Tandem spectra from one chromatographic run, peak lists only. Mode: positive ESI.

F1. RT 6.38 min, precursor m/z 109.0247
-----
peak 76.928 37
peak 76.954 2
peak 79.015 9
peak 90.979 2
peak 109.026 100
-----

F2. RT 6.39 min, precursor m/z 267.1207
-----
peak 133.084 19
peak 136.938 9
peak 159.112 13
peak 169.049 12
peak 179.105 100
peak 186.922 9
peak 191.068 12
peak 198.925 18
peak 203.015 26
peak 209.078 39
peak 212.950 28
peak 219.049 16
peak 220.882 17
peak 221.120 9
peak 231.060 13
peak 234.908 16
peak 249.103 19
peak 267.122 74
-----

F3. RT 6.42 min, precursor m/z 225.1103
-----
peak 84.958 16
peak 116.935 9
peak 121.058 5
peak 137.061 8
peak 161.095 26
peak 161.148 1
peak 164.896 8
peak 167.915 10
peak 168.006 9
peak 176.973 21
peak 176.999 2
peak 178.944 25
peak 188.933 15
peak 188.984 1
peak 192.938 26
peak 192.990 2
peak 208.226 4
peak 225.109 100
-----

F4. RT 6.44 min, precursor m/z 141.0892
-----
peak 60.987 12
peak 76.929 100
peak 79.011 28
peak 82.941 50
peak 87.946 27
peak 95.006 32
peak 98.973 32
peak 118.924 41
peak 122.913 59
peak 122.951 4
peak 123.044 19
-----

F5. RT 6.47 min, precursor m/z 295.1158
-----
peak 118.031 3
peak 127.076 5
peak 135.002 8
peak 136.074 11
peak 162.040 5
peak 184.827 5
peak 207.100 51
peak 226.829 8
peak 226.899 4
peak 226.958 3
peak 230.954 3
peak 242.913 6
peak 244.928 5
peak 244.988 3
peak 249.102 9
peak 251.845 9
peak 259.985 4
peak 295.116 100
-----

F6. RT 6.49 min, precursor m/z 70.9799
-----
peak 70.980 13
peak 71.049 100
peak 71.092 2
-----

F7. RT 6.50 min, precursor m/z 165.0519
-----
peak 56.942 67
peak 59.006 17
peak 62.982 11
peak 68.983 18
peak 86.953 49
peak 88.913 31
peak 88.968 100
peak 100.932 50
peak 101.008 20
peak 102.968 13
peak 103.014 49
peak 107.023 12
peak 114.986 15
peak 116.928 16
peak 116.993 46
peak 117.029 60
peak 121.006 17
peak 146.961 48
-----

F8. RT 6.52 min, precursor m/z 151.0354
-----
peak 73.004 16
peak 74.928 8
peak 78.983 14
peak 86.956 63
peak 88.912 5
peak 88.951 10
peak 88.998 78
peak 100.953 5
peak 101.016 7
peak 103.013 100
peak 103.950 6
peak 116.930 14
peak 119.008 31
peak 121.023 4
peak 123.010 11
peak 132.902 15
peak 133.026 48
peak 133.149 6
-----

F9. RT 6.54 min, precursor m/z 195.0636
-----
peak 56.963 3
peak 57.034 5
peak 84.959 100
peak 98.984 12
peak 103.996 6
peak 123.013 4
peak 130.948 17
peak 135.045 3
peak 147.025 17
peak 148.957 16
peak 163.015 5
peak 176.949 5
-----

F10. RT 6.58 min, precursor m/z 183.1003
-----
peak 70.065 14
peak 80.994 22
peak 83.951 18
peak 84.960 50
peak 103.012 13
peak 108.961 16
peak 117.032 13
peak 118.921 36
peak 118.938 29
peak 118.963 25
peak 132.979 38
peak 136.931 100
peak 137.061 19
peak 141.023 16
peak 146.914 17
peak 146.965 13
peak 155.917 11
peak 183.099 14
-----

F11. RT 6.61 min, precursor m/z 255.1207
-----
peak 84.959 57
peak 117.067 31
peak 121.098 29
peak 123.039 50
peak 161.938 51
peak 162.901 29
peak 172.937 39
peak 181.083 52
peak 181.109 43
peak 190.911 88
peak 201.906 39
peak 204.890 46
peak 212.856 54
peak 219.935 38
peak 224.963 60
peak 226.139 51
peak 236.959 37
peak 255.120 100
-----

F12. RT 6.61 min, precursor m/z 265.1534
-----
peak 82.944 24
peak 84.045 31
peak 84.959 34
peak 111.006 29
peak 122.070 35
peak 125.020 22
peak 134.941 23
peak 144.992 24
peak 169.017 28
peak 177.089 29
peak 193.049 26
peak 199.900 42
peak 212.880 31
peak 212.901 45
peak 214.934 26
peak 229.967 23
peak 232.935 25
peak 265.151 100
-----

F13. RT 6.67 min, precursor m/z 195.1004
-----
peak 56.965 17
peak 80.947 11
peak 84.960 100
peak 93.014 12
peak 116.930 11
peak 118.924 21
peak 130.990 13
peak 133.004 8
peak 134.092 9
peak 136.048 8
peak 146.911 14
peak 148.956 11
peak 158.970 9
peak 162.935 10
peak 166.957 10
peak 176.948 8
peak 177.069 9
peak 195.104 13
-----

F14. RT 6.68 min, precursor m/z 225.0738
-----
peak 84.958 21
peak 88.994 13
peak 132.885 19
peak 146.961 27
peak 150.918 16
peak 160.940 65
peak 160.990 20
peak 167.841 7
peak 174.939 29
peak 178.948 77
peak 178.980 13
peak 180.917 24
peak 192.938 41
peak 192.966 48
peak 196.874 30
peak 206.910 24
peak 208.050 7
peak 225.075 100
-----

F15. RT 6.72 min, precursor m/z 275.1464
-----
peak 84.960 13
peak 112.992 16
peak 124.990 3
peak 150.950 4
peak 171.031 7
peak 171.046 7
peak 172.904 11
peak 172.941 13
peak 179.929 4
peak 192.996 7
peak 196.131 5
peak 196.895 12
peak 207.927 5
peak 214.904 9
peak 216.127 3
peak 224.914 7
peak 242.924 7
peak 275.146 100
-----

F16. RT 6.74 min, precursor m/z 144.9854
-----
peak 84.960 62
peak 88.932 4
peak 88.951 2
peak 102.000 2
peak 112.950 11
peak 113.008 4
peak 113.937 4
peak 127.003 2
peak 144.989 100
-----

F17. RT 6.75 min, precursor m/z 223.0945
-----
peak 84.958 88
peak 86.966 100
peak 88.951 16
peak 130.954 22
peak 135.076 36
peak 143.958 51
peak 160.069 75
peak 160.993 39
peak 172.932 54
peak 177.948 41
peak 181.033 24
peak 186.936 23
peak 190.939 15
peak 204.884 35
peak 204.984 14
peak 205.085 100
peak 218.137 54
peak 223.095 28
-----

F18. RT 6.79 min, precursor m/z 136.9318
-----
peak 101.010 12
peak 118.921 7
peak 119.005 14
peak 121.024 9
peak 136.933 100
-----

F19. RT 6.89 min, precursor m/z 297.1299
-----
peak 98.988 9
peak 103.037 16
peak 111.012 17
peak 139.033 15
peak 195.101 17
peak 200.802 13
peak 204.886 17
peak 209.114 11
peak 216.977 11
peak 227.863 19
peak 235.095 11
peak 235.132 9
peak 246.842 9
peak 246.922 11
peak 246.977 12
peak 247.796 9
peak 279.083 15
peak 297.130 100
-----

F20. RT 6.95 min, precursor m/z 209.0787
-----
peak 75.044 31
peak 84.960 94
peak 103.993 12
peak 120.955 19
peak 130.990 11
peak 133.007 11
peak 144.919 19
peak 146.937 24
peak 161.036 10
peak 162.974 12
peak 172.934 13
peak 176.987 11
peak 177.046 16
peak 177.068 15
peak 184.872 12
peak 190.857 13
peak 190.916 15
peak 209.079 100
-----

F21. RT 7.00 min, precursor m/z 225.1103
-----
peak 85.014 26
peak 109.022 48
peak 115.052 31
peak 115.075 4
peak 116.927 6
peak 118.920 15
peak 136.018 22
peak 160.936 47
peak 163.045 32
peak 176.925 38
peak 181.049 65
peak 188.948 100
peak 192.946 12
peak 193.086 16
peak 206.825 12
peak 206.900 48
-----

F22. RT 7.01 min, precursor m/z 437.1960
-----
peak 185.103 5
peak 287.831 9
peak 334.816 5
peak 344.904 6
peak 354.973 4
peak 356.308 8
peak 369.141 5
peak 375.182 60
peak 376.184 8
peak 376.329 4
peak 377.751 6
peak 379.128 5
peak 387.902 5
peak 391.134 4
peak 393.188 16
peak 401.106 4
peak 419.191 32
peak 437.198 100
-----

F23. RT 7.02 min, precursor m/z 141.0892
-----
peak 56.965 19
peak 57.034 48
peak 75.001 23
peak 76.928 95
peak 76.998 20
peak 79.014 100
peak 84.959 36
peak 89.017 4
peak 94.959 14
peak 109.025 21
peak 122.910 16
peak 122.948 3
-----

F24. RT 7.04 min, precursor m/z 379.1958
-----
peak 83.020 4
peak 83.083 3
peak 158.998 4
peak 171.081 3
peak 175.042 3
peak 189.044 9
peak 203.057 5
peak 233.072 11
peak 259.084 5
peak 277.097 12
peak 286.868 3
peak 310.846 3
peak 315.966 5
peak 321.122 3
peak 347.167 84
peak 347.300 4
peak 361.114 9
peak 379.196 100
-----

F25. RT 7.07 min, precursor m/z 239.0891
-----
peak 74.930 35
peak 84.958 51
peak 107.085 18
peak 125.019 33
peak 125.033 20
peak 132.887 40
peak 148.943 38
peak 149.978 23
peak 160.936 28
peak 174.927 15
peak 177.088 21
peak 185.908 37
peak 188.932 43
peak 192.966 24
peak 193.084 100
peak 194.934 19
peak 207.101 34
peak 239.090 66
-----

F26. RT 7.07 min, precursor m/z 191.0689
-----
peak 56.965 46
peak 73.084 65
peak 75.003 20
peak 84.958 100
peak 86.993 69
peak 125.918 11
peak 127.968 8
peak 128.945 23
peak 138.899 56
peak 144.936 21
peak 145.015 73
peak 154.974 20
peak 160.060 71
peak 172.935 85
-----

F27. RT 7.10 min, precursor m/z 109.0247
-----
peak 59.005 5
peak 76.927 26
peak 76.998 9
peak 79.013 23
peak 81.069 2
peak 90.977 2
peak 101.007 5
peak 107.008 6
peak 109.024 100
-----

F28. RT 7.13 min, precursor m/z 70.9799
-----
peak 70.911 1
peak 70.980 32
peak 71.010 1
peak 71.028 1
peak 71.049 100
peak 71.093 2
peak 71.289 2
-----

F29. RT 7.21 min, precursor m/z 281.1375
-----
peak 82.013 29
peak 82.946 15
peak 84.960 14
peak 90.977 22
peak 125.021 42
peak 180.898 15
peak 198.930 34
peak 205.084 17
peak 205.879 14
peak 211.887 19
peak 212.945 100
peak 216.940 52
peak 223.064 21
peak 223.094 62
peak 230.899 24
peak 230.956 97
peak 253.868 21
peak 281.138 68
-----

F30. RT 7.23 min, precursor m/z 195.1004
-----
peak 81.072 13
peak 84.960 100
peak 116.932 7
peak 119.009 9
peak 120.956 11
peak 130.947 5
peak 144.925 14
peak 144.962 12
peak 147.019 8
peak 148.958 28
peak 149.908 7
peak 150.870 8
peak 151.931 16
peak 162.905 4
peak 176.931 11
peak 176.955 13
peak 177.029 21
peak 195.101 21
-----

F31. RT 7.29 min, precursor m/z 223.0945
-----
peak 56.941 19
peak 58.961 14
peak 74.930 8
peak 84.962 55
peak 126.003 16
peak 146.978 17
peak 146.995 26
peak 156.923 26
peak 158.975 8
peak 162.899 7
peak 172.931 15
peak 176.985 14
peak 190.944 31
peak 190.972 5
peak 191.859 9
peak 191.927 20
peak 205.085 38
peak 223.094 100
-----

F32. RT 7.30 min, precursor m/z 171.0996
-----
peak 56.942 9
peak 74.932 38
peak 120.952 38
peak 121.006 47
peak 122.970 100
peak 122.990 13
peak 123.023 3
peak 134.967 25
peak 138.963 16
peak 161.927 64
peak 171.098 34
-----

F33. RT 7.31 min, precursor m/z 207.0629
-----
peak 68.981 50
peak 74.931 35
peak 84.960 100
peak 106.017 86
peak 129.004 10
peak 142.960 16
peak 142.977 46
peak 156.953 62
peak 163.072 85
peak 163.974 22
peak 170.994 11
peak 174.964 54
peak 207.063 51
-----

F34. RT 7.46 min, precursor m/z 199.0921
-----
peak 82.960 31
peak 84.960 96
peak 97.065 30
peak 111.030 23
peak 120.954 98
peak 124.940 36
peak 125.005 28
peak 134.943 41
peak 136.985 47
peak 140.047 26
peak 150.962 54
peak 154.951 45
peak 155.919 26
peak 166.960 100
peak 168.997 26
peak 180.978 43
peak 181.070 76
peak 199.092 24
-----

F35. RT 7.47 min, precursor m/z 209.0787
-----
peak 70.981 20
peak 84.959 99
peak 131.022 28
peak 132.971 16
peak 134.883 5
peak 146.932 21
peak 146.952 3
peak 161.030 15
peak 163.019 41
peak 177.060 24
peak 190.966 19
peak 209.079 100
-----

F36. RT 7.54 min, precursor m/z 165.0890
-----
peak 75.011 18
peak 78.028 15
peak 84.959 25
peak 85.962 17
peak 88.969 42
peak 96.985 18
peak 100.931 100
peak 103.014 40
peak 116.928 29
peak 117.029 20
peak 130.925 11
peak 132.901 15
peak 132.983 22
peak 133.025 49
peak 139.930 33
peak 146.934 35
peak 146.960 15
peak 160.936 27
-----

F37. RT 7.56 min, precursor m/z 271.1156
-----
peak 57.068 47
peak 82.943 53
peak 122.949 56
peak 160.937 34
peak 164.897 59
peak 179.034 65
peak 188.912 60
peak 194.883 55
peak 197.078 70
peak 200.879 62
peak 202.916 37
peak 202.949 51
peak 205.055 28
peak 207.886 100
peak 214.914 62
peak 220.859 52
peak 224.911 57
peak 234.907 67
-----

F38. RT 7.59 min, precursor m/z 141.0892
-----
peak 57.033 8
peak 82.979 4
peak 108.954 28
peak 109.024 15
peak 122.929 5
peak 122.946 3
peak 141.089 100
-----

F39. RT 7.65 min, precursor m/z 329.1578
-----
peak 83.011 15
peak 95.048 35
peak 123.040 18
peak 137.055 22
peak 139.068 20
peak 183.066 19
peak 187.065 13
peak 195.031 14
peak 197.080 100
peak 220.897 18
peak 231.092 11
peak 246.837 13
peak 255.120 21
peak 258.870 17
peak 260.863 18
peak 274.918 17
peak 293.106 20
peak 329.160 12
-----

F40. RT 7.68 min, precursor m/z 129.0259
-----
peak 56.939 30
peak 72.937 5
peak 74.943 53
peak 83.086 8
peak 84.960 100
peak 85.021 61
peak 85.055 4
peak 97.003 56
peak 100.932 68
peak 101.007 49
peak 109.025 23
peak 113.023 19
-----

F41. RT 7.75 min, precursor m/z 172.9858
-----
peak 108.951 3
peak 124.963 5
peak 134.942 2
peak 136.928 13
peak 140.921 6
peak 140.954 3
peak 141.004 9
peak 142.973 2
peak 143.923 4
peak 145.967 7
peak 149.944 6
peak 154.941 3
peak 154.975 11
peak 155.005 2
peak 155.030 3
peak 155.070 4
peak 163.921 5
peak 172.986 100
-----

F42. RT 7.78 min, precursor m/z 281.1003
-----
peak 213.044 3
peak 216.938 2
peak 230.911 2
peak 230.956 5
peak 244.970 3
peak 248.798 1
peak 248.921 2
peak 248.966 17
peak 255.897 2
peak 262.871 1
peak 262.901 3
peak 262.946 2
peak 262.980 5
peak 263.001 3
peak 264.147 3
peak 271.930 2
peak 272.003 1
peak 281.101 100
-----

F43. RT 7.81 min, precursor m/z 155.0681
-----
peak 64.997 5
peak 75.002 13
peak 76.998 18
peak 80.991 10
peak 90.903 13
peak 90.977 10
peak 92.993 13
peak 95.008 100
peak 95.082 5
peak 99.946 6
peak 106.955 20
peak 118.966 6
peak 122.874 7
peak 122.929 15
peak 122.952 9
peak 123.000 12
peak 124.966 9
peak 126.967 8
-----

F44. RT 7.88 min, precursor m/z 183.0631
-----
peak 80.992 38
peak 84.957 23
peak 90.976 4
peak 103.014 35
peak 108.963 31
peak 108.988 43
peak 118.920 32
peak 132.979 48
peak 133.026 100
peak 136.934 97
peak 136.983 16
peak 141.067 26
peak 150.991 45
peak 165.008 12
peak 183.064 46
-----

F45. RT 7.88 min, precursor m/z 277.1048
-----
peak 84.961 40
peak 98.973 35
peak 112.990 24
peak 147.044 31
peak 173.050 40
peak 174.880 25
peak 174.966 14
peak 189.088 26
peak 193.080 10
peak 194.941 20
peak 204.956 13
peak 222.873 26
peak 226.905 30
peak 231.092 20
peak 235.860 11
peak 240.922 14
peak 244.973 28
peak 277.105 100
-----

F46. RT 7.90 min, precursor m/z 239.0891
-----
peak 84.958 17
peak 130.948 27
peak 132.885 44
peak 138.917 30
peak 160.938 63
peak 162.892 65
peak 162.947 31
peak 170.936 49
peak 174.930 48
peak 178.876 49
peak 179.105 19
peak 188.904 20
peak 188.934 65
peak 192.966 46
peak 195.070 39
peak 206.890 100
peak 220.901 28
peak 239.091 98
-----

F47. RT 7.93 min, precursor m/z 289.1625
-----
peak 58.063 14
peak 106.085 12
peak 184.989 9
peak 196.919 8
peak 198.212 11
peak 202.892 26
peak 206.947 9
peak 210.931 12
peak 221.031 15
peak 224.903 15
peak 224.991 7
peak 238.927 7
peak 244.911 10
peak 244.955 9
peak 252.909 11
peak 271.119 11
peak 271.895 16
peak 289.164 100
-----

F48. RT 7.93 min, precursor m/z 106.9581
-----
peak 58.969 12
peak 59.007 62
peak 59.030 5
peak 65.038 13
peak 74.931 65
peak 75.002 100
peak 77.018 19
peak 85.011 8
peak 88.953 20
peak 89.019 28
peak 91.052 3
-----

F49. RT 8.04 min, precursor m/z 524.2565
-----
peak 388.982 1
peak 395.024 2
peak 399.116 4
peak 443.141 7
peak 463.233 7
peak 479.205 4
peak 485.490 10
peak 491.771 8
peak 492.860 1
peak 492.897 1
peak 506.069 2
peak 506.858 1
peak 506.887 1
peak 518.243 1
peak 524.256 100
-----

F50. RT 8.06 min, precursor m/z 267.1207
-----
peak 107.031 5
peak 109.075 3
peak 188.922 1
peak 205.120 3
peak 216.853 2
peak 216.936 4
peak 220.879 2
peak 226.922 4
peak 231.795 1
peak 232.917 1
peak 234.908 10
peak 234.954 8
peak 235.004 6
peak 248.959 5
peak 267.121 100
-----

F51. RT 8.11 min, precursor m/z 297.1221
-----
peak 123.040 28
peak 125.021 60
peak 131.066 35
peak 170.994 21
peak 193.070 37
peak 195.133 72
peak 196.969 22
peak 209.078 100
peak 216.942 44
peak 232.974 49
peak 236.864 43
peak 237.070 78
peak 239.070 34
peak 248.892 43
peak 251.084 33
peak 252.969 31
peak 260.951 32
peak 260.972 64
-----

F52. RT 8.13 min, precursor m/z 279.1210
-----
peak 55.053 12
peak 80.048 7
peak 120.079 15
peak 128.998 9
peak 134.943 7
peak 171.006 13
peak 189.043 7
peak 191.106 22
peak 196.857 26
peak 209.949 6
peak 214.908 4
peak 232.902 24
peak 233.926 4
peak 242.881 4
peak 246.961 7
peak 250.987 16
peak 260.949 14
peak 279.121 100
-----

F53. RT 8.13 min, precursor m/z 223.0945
-----
peak 74.930 37
peak 84.960 28
peak 142.935 15
peak 146.974 8
peak 158.976 7
peak 160.099 12
peak 161.039 11
peak 163.020 41
peak 172.932 46
peak 173.009 21
peak 173.965 13
peak 190.908 12
peak 190.949 19
peak 190.968 17
peak 193.011 21
peak 194.876 13
peak 204.946 33
peak 223.095 100
-----

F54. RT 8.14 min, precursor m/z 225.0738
-----
peak 86.982 54
peak 107.085 40
peak 130.940 35
peak 132.971 33
peak 159.006 22
peak 160.936 33
peak 161.024 66
peak 161.041 23
peak 164.108 41
peak 183.091 49
peak 186.945 44
peak 190.945 30
peak 192.913 24
peak 192.941 100
peak 197.883 30
peak 206.919 28
peak 206.954 22
peak 207.101 36
-----

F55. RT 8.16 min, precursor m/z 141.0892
-----
peak 56.965 6
peak 74.037 4
peak 79.014 9
peak 82.942 2
peak 95.086 7
peak 95.921 6
peak 95.993 2
peak 98.983 7
peak 107.011 4
peak 108.954 15
peak 109.024 26
peak 110.945 14
peak 110.971 1
peak 113.096 5
peak 124.962 7
peak 127.034 7
peak 141.089 100
-----

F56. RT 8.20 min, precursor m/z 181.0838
-----
peak 70.979 22
peak 84.959 100
peak 88.952 12
peak 88.992 8
peak 93.013 27
peak 95.085 13
peak 100.044 11
peak 109.043 6
peak 113.094 7
peak 116.932 19
peak 119.008 7
peak 133.002 7
peak 134.943 16
peak 136.910 9
peak 144.979 7
peak 151.921 6
peak 162.939 13
peak 163.019 6
-----

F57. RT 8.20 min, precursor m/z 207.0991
-----
peak 58.070 22
peak 84.960 43
peak 103.060 44
peak 112.964 16
peak 114.985 16
peak 132.987 18
peak 133.023 23
peak 138.979 16
peak 154.975 20
peak 156.967 32
peak 160.003 25
peak 167.001 18
peak 173.929 39
peak 174.967 21
peak 174.980 18
peak 176.104 31
peak 188.933 27
peak 207.099 100
-----

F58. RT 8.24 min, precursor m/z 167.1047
-----
peak 58.942 12
peak 74.931 25
peak 76.998 9
peak 84.958 63
peak 88.953 48
peak 92.966 26
peak 102.942 15
peak 105.009 14
peak 107.916 4
peak 116.957 29
peak 120.953 100
peak 135.018 34
peak 136.983 5
peak 138.966 29
peak 138.989 4
peak 148.957 18
peak 149.028 14
-----

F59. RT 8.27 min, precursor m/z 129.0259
-----
peak 55.003 7
peak 56.944 9
peak 68.984 36
peak 73.066 4
peak 76.998 16
peak 83.010 16
peak 84.957 27
peak 85.014 9
peak 85.025 13
peak 95.007 10
peak 97.004 100
peak 109.025 33
peak 109.994 7
-----

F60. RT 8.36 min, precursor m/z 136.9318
-----
peak 101.009 6
peak 103.003 5
peak 104.927 7
peak 118.919 8
peak 118.984 10
peak 119.010 15
peak 119.052 1
peak 119.132 1
peak 122.867 1
peak 136.932 100
-----

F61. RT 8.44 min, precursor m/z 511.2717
-----
peak 149.093 2
peak 208.136 2
peak 233.071 2
peak 237.105 2
peak 310.116 6
peak 319.052 2
peak 409.178 6
peak 411.943 3
peak 415.920 3
peak 419.160 3
peak 419.795 2
peak 432.982 2
peak 450.888 2
peak 459.969 2
peak 467.160 3
peak 479.248 14
peak 479.299 3
peak 511.272 100
-----

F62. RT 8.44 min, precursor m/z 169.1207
-----
peak 56.965 65
peak 68.981 43
peak 78.948 15
peak 86.996 13
peak 89.001 86
peak 89.047 6
peak 90.949 70
peak 98.988 6
peak 118.918 81
peak 119.008 88
peak 120.003 21
peak 121.944 76
peak 136.931 100
peak 150.993 40
-----

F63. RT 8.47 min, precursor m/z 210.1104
-----
peak 58.960 58
peak 80.948 32
peak 122.060 21
peak 132.904 6
peak 136.907 60
peak 138.076 11
peak 147.927 25
peak 150.078 53
peak 178.956 77
peak 192.048 12
peak 192.156 9
peak 192.942 35
peak 195.875 4
peak 210.108 100
-----

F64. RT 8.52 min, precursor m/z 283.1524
-----
peak 107.089 7
peak 137.969 8
peak 139.073 25
peak 151.010 14
peak 169.043 6
peak 170.999 8
peak 188.917 5
peak 193.014 8
peak 193.059 9
peak 195.135 27
peak 206.889 10
peak 229.088 5
peak 232.950 5
peak 233.853 5
peak 237.150 6
peak 247.135 7
peak 250.931 5
peak 283.151 100
-----

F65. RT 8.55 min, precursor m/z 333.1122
-----
peak 58.958 7
peak 86.094 3
peak 98.973 16
peak 137.060 4
peak 198.879 4
peak 227.055 10
peak 236.946 10
peak 240.267 4
peak 255.067 3
peak 257.071 6
peak 269.859 4
peak 270.938 4
peak 271.129 6
peak 283.007 4
peak 286.867 7
peak 296.896 6
peak 315.099 5
peak 333.113 100
-----

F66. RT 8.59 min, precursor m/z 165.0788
-----
peak 55.935 25
peak 56.942 100
peak 84.961 80
peak 86.954 66
peak 87.020 25
peak 88.969 84
peak 100.932 88
peak 103.014 47
peak 117.030 55
peak 132.903 48
peak 132.960 29
peak 133.023 40
peak 144.936 17
peak 146.961 34
peak 147.003 30
peak 147.040 22
peak 147.066 18
peak 147.961 17
-----

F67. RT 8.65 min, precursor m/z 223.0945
-----
peak 84.961 33
peak 84.991 2
peak 105.030 15
peak 112.985 10
peak 138.091 11
peak 141.023 13
peak 142.947 18
peak 145.038 38
peak 145.079 1
peak 172.944 15
peak 178.125 26
peak 181.927 31
peak 190.962 21
peak 192.917 25
peak 204.984 21
peak 207.028 10
peak 223.092 100
-----

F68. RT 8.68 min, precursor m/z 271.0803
-----
peak 65.038 54
peak 69.030 34
peak 123.044 17
peak 127.036 46
peak 139.057 18
peak 149.026 40
peak 174.854 21
peak 179.043 15
peak 220.925 10
peak 220.951 17
peak 225.073 100
peak 226.152 8
peak 234.088 64
peak 252.905 50
peak 252.970 35
peak 253.072 56
peak 253.102 10
peak 253.142 19
-----

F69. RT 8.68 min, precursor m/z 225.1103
-----
peak 166.973 3
peak 192.903 2
peak 192.939 9
peak 225.109 100
-----

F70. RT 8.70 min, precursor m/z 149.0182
-----
peak 84.960 40
peak 116.986 100
peak 121.006 4
peak 149.020 12
-----

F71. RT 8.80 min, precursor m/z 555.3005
-----
peak 55.052 2
peak 83.048 3
peak 93.066 3
peak 95.081 4
peak 99.081 2
peak 347.147 3
peak 347.210 4
peak 351.205 3
peak 427.231 3
peak 450.245 2
peak 465.560 5
peak 467.211 2
peak 469.729 3
peak 478.670 4
peak 488.994 3
peak 497.230 4
peak 523.272 17
peak 555.299 100
-----

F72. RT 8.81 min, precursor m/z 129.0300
-----
peak 56.941 6
peak 76.997 3
peak 84.960 13
peak 97.004 25
peak 100.932 15
peak 100.953 3
peak 101.006 2
peak 109.023 2
peak 118.941 8
peak 118.964 1
peak 119.960 10
peak 119.990 1
peak 129.030 100
-----

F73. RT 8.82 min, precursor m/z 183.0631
-----
peak 69.033 23
peak 76.927 28
peak 77.040 23
peak 84.959 17
peak 100.950 14
peak 103.015 79
peak 118.920 43
peak 119.085 41
peak 123.083 16
peak 126.941 13
peak 132.980 19
peak 133.026 85
peak 136.933 100
peak 138.912 16
peak 144.918 23
peak 146.958 22
peak 150.963 21
peak 150.997 11
-----

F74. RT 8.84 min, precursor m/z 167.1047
-----
peak 74.929 9
peak 83.064 12
peak 84.957 100
peak 88.952 24
peak 98.985 12
peak 102.943 49
peak 105.010 31
peak 106.973 16
peak 107.048 13
peak 113.971 41
peak 118.012 35
peak 120.953 49
peak 134.937 28
peak 134.983 45
peak 135.019 50
peak 136.983 69
peak 137.037 42
peak 138.966 13
-----

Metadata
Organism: Mus musculus
Instrument: 6545 Q-TOF LC/MS
Study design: Bronchoalveolar lavage fluid from mice with or without induced acute respiratory distress syndrome was analysed by untargeted metabolomics. ARDS mice were treated with engineered extracellular vesicles carrying IL-10 or IL-4, and compared with sham-treated and LPS-only mice and with healthy controls.
Sample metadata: material: bronchoalveolar lavage fluid; latitude and longitude as deposited: 40.00 N, 83.02 W; health: ARDS (acute respiratory distress syndrome); treatment: IL-4 engineered extracellular vesicles; extract: chloroform-methanol-water (1:3:1)
Title: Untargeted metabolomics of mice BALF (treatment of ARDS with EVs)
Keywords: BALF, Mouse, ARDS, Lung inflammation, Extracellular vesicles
